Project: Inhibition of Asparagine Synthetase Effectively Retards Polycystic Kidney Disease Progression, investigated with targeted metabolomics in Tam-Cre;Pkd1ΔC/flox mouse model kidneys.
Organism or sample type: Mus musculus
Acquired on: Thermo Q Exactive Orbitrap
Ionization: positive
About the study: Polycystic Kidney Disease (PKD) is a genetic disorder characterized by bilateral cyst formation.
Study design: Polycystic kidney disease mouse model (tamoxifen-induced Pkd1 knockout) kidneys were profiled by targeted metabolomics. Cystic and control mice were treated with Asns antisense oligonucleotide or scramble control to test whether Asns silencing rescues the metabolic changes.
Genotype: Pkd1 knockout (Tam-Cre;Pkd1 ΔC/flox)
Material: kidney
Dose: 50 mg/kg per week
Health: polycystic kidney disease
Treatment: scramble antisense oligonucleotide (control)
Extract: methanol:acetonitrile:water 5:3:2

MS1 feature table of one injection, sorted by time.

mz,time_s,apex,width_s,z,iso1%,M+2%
282.120,41,3.7e5,1,-,-,-
231.170,41,3.6e5,1,-,-,-
351.158,41,3.4e5,1,-,-,-
208.064,41,3.4e5,1,-,-,-
277.139,41,3.3e5,1,-,-,-
374.138,41,3.1e5,1,-,-,-
437.133,41,3.1e5,1,-,-,-
371.604,41,3.0e5,1,-,-,-
561.192,41,2.9e5,1,-,-,-
205.100,41,2.9e5,1,-,-,-
187.108,41,2.8e5,2,-,-,-
266.069,41,2.7e5,1,-,-,-
128.071,41,2.6e5,3,-,-,-
148.097,41,2.5e5,1,-,-,-
173.092,41,2.0e5,1,-,-,-
320.109,41,2.0e5,1,-,-,-
176.092,41,1.9e5,2,-,-,-
474.069,41,1.6e5,4,-,-,-
112.076,41,1.5e5,2,-,-,-
190.107,41,1.4e5,2,-,-,-
189.039,41,1.3e5,2,-,-,-
120.081,41,1.2e6,1,-,-,-
246.091,41,1.0e6,1,-,-,-
84.045,41,8.2e5,11,-,-,-
195.123,41,6.3e5,2,-,-,-
262.128,41,5.8e5,1,-,-,-
261.058,41,5.3e5,1,-,-,-
300.199,41,4.6e5,1,-,-,-
188.116,41,3.6e5,1,-,-,-
158.096,41,2.6e5,1,-,-,-
457.168,41,2.5e5,1,-,-,-
277.032,41,2.3e5,1,-,-,-
83.060,41,2.2e5,6,-,-,-
295.129,41,2.1e5,2,-,-,-
143.034,41,2.1e5,71,-,-,-
255.232,41,1.6e5,8,-,-,-
114.055,41,1.2e5,7,-,-,-
148.004,42,1.0e6,1,-,-,-
217.105,42,1.0e6,1,-,-,-
261.131,42,7.7e5,2,-,-,-
260.106,42,6.1e5,1,-,-,-
141.959,42,5.3e5,1,-,-,-
239.149,42,5.2e5,3,-,-,-
100.510,42,3.8e5,1,-,-,-
74.096,42,3.4e5,14,-,-,-
112.018,42,3.2e5,2,-,-,-
231.084,42,2.7e5,1,-,-,-
184.985,42,2.2e5,1,-,-,-
124.039,42,1.3e5,74,-,-,-
188.071,42,1.3e6,2,-,-,-
172.977,42,1.2e6,2,-,-,-
110.020,42,7.8e5,1,-,-,-
111.020,42,7.5e5,2,-,-,-
99.512,42,6.5e5,2,-,-,-
90.526,42,4.7e5,2,-,-,-
182.985,42,4.4e5,2,-,-,-
113.964,42,3.7e5,2,-,-,-
177.032,42,2.8e5,1,-,-,-
158.003,42,2.6e5,1,-,-,-
131.501,42,2.2e5,1,-,-,-
203.053,42,2.1e5,1,-,-,-
220.968,42,2.1e5,2,-,-,-
154.990,42,2.1e5,2,-,-,-
258.097,42,1.9e5,1,-,-,-
172.097,42,1.4e5,2,-,-,-
235.165,42,1.3e6,2,-,-,-
404.236,42,7.9e5,87,-,-,-
100.011,42,2.4e5,1,-,-,-
361.222,42,2.1e5,87,-,-,-
234.957,42,2.0e5,4,-,-,-
326.108,42,1.1e5,2,-,-,-
128.026,42,7.8e4,2,-,-,-
157.013,42,6.8e4,1,-,-,-
253.032,42,6.7e4,2,-,-,-
425.045,42,5.6e4,2,-,-,-
148.004,42,8.5e5,1,-,-,-
220.118,42,6.2e5,3,-,-,-
212.043,42,4.2e5,4,-,-,-
343.211,42,3.1e5,84,-,-,-
193.930,42,2.4e5,5,-,-,-
127.039,42,2.0e5,71,-,-,-
224.948,42,1.2e5,2,-,-,-
211.941,42,1.2e5,2,-,-,-
489.080,42,9.1e4,2,-,-,-
135.048,42,7.5e4,1,-,-,-
126.987,42,6.8e4,2,-,-,-
173.021,43,1.6e6,1,1,4,-
201.927,43,2.1e5,2,-,-,-
284.207,43,1.8e5,3,-,-,-
223.999,43,1.1e5,2,-,-,-
165.076,43,9.1e4,2,-,-,-
169.986,43,7.3e4,3,-,-,-
378.069,43,6.8e4,2,-,-,-
290.087,43,6.6e4,2,-,-,-
185.960,43,6.0e4,2,-,-,-
127.021,43,5.9e4,2,-,-,-
98.060,43,5.5e4,5,-,-,-
538.083,43,5.3e4,2,-,-,-
269.040,43,5.2e4,4,-,-,-
246.170,43,7.3e5,3,1,12,-
172.956,43,5.0e5,1,-,-,-
195.003,43,2.9e5,4,-,-,-
275.053,43,2.8e5,3,-,-,-
261.037,43,2.6e5,3,-,-,-
298.036,43,2.5e5,2,-,-,-
175.126,43,1.6e5,2,-,-,-
291.907,43,1.5e5,4,-,-,-
371.036,43,1.4e5,5,-,-,-
236.957,43,1.3e5,7,-,-,-
450.058,43,1.1e5,2,-,-,-
116.995,43,1.0e5,2,-,-,-
338.076,43,8.9e4,3,-,-,-
331.076,43,8.0e4,4,-,-,-
283.019,43,6.7e4,4,-,-,-
210.977,43,6.5e4,3,-,-,-
318.944,43,6.1e4,2,-,-,-
631.149,43,5.9e4,2,-,-,-
340.081,43,5.7e4,3,-,-,-
335.074,43,5.6e4,3,-,-,-
325.043,43,8.1e5,4,1,11,-
372.545,43,7.5e5,3,2,25,-
247.058,43,3.6e5,3,-,-,-
305.157,43,1.3e5,4,-,-,-
243.026,43,1.2e5,4,-,-,-
339.070,43,7.9e4,2,-,-,-
240.152,43,6.1e4,2,-,-,-
656.138,43,6.0e4,2,-,-,-
696.118,43,5.9e4,2,-,-,-
113.000,43,8.0e5,4,-,-,-
100.076,43,6.9e5,9,-,-,-
744.083,43,2.3e5,3,1,24,-
140.011,43,2.3e5,4,-,-,-
560.079,43,1.5e5,2,-,-,-
155.010,43,1.3e5,4,-,-,-
100.989,43,1.1e5,4,-,-,-
574.095,43,1.1e5,2,-,-,-
386.047,43,9.0e4,4,-,-,-
97.029,43,6.9e4,2,-,-,-
274.015,43,6.0e4,4,-,-,-
255.065,43,5.8e4,3,-,-,-
215.043,43,5.6e4,2,-,-,-
334.071,44,8.5e4,2,-,-,-
157.026,44,8.2e4,4,-,-,-
349.117,44,5.3e4,3,-,-,-
186.076,44,5.2e4,4,-,-,-
666.134,44,1.0e5,3,-,-,-
157.086,44,5.2e4,12,-,-,-
283.175,44,2.5e5,4,-,-,-
130.159,44,1.3e5,3,-,-,-
347.025,44,1.0e5,4,-,-,-
319.136,44,5.3e4,3,-,-,-
229.907,45,1.7e5,5,-,-,-
344.215,45,7.4e4,82,-,-,-
79.021,45,7.0e4,4,-,-,-
218.984,45,6.6e4,4,-,-,-
210.135,45,6.2e4,3,-,-,-
142.948,46,8.2e4,4,-,-,-
448.290,46,3.9e5,3,1,22,-
215.016,46,2.3e5,3,-,-,-
284.134,46,2.0e5,1,-,-,-
205.064,46,1.0e5,2,-,-,-
170.961,46,6.0e4,5,-,-,-
327.201,46,5.6e4,3,-,-,-
172.956,46,8.0e5,4,-,-,-
174.953,46,2.7e5,5,-,-,-
174.957,46,1.8e5,5,-,-,-
131.930,46,1.3e5,5,-,-,-
246.091,46,1.2e5,4,-,-,-
149.940,46,1.1e5,5,-,-,-
175.955,46,8.7e4,5,-,-,-
167.013,46,7.1e4,8,-,-,-
277.032,46,5.3e4,3,-,-,-
85.076,47,6.4e4,4,-,-,-
113.071,47,1.3e5,10,-,-,-
90.008,47,8.6e4,1,-,-,-
560.079,47,7.7e4,2,-,-,-
450.019,48,8.3e4,3,-,-,-
285.994,48,7.4e4,6,-,-,-
345.894,48,6.1e4,5,-,-,-
428.037,48,7.6e5,5,-,-,-
88.076,48,1.8e5,6,-,-,-
127.979,48,1.5e5,5,-,-,-
105.520,48,1.5e5,6,-,-,-
110.522,48,1.1e5,5,-,-,-
168.983,48,1.1e5,7,-,-,-
441.189,48,1.0e5,6,-,-,-
145.990,48,8.2e4,4,-,-,-
112.520,48,5.9e4,1,-,-,-
106.086,48,5.8e4,6,-,-,-
117.102,48,5.7e4,3,-,-,-
76.076,48,5.3e4,3,-,-,-
261.491,48,2.2e5,3,2,39,-
175.942,48,7.6e4,6,-,-,-
100.011,49,6.6e5,61,-,-,-
134.039,49,8.6e4,4,-,-,-
319.955,49,7.7e4,4,-,-,-
90.526,49,9.5e5,5,-,-,-
182.029,49,1.7e5,4,-,-,-
429.040,49,7.7e4,5,1,27,-
186.009,49,6.8e4,10,-,-,-
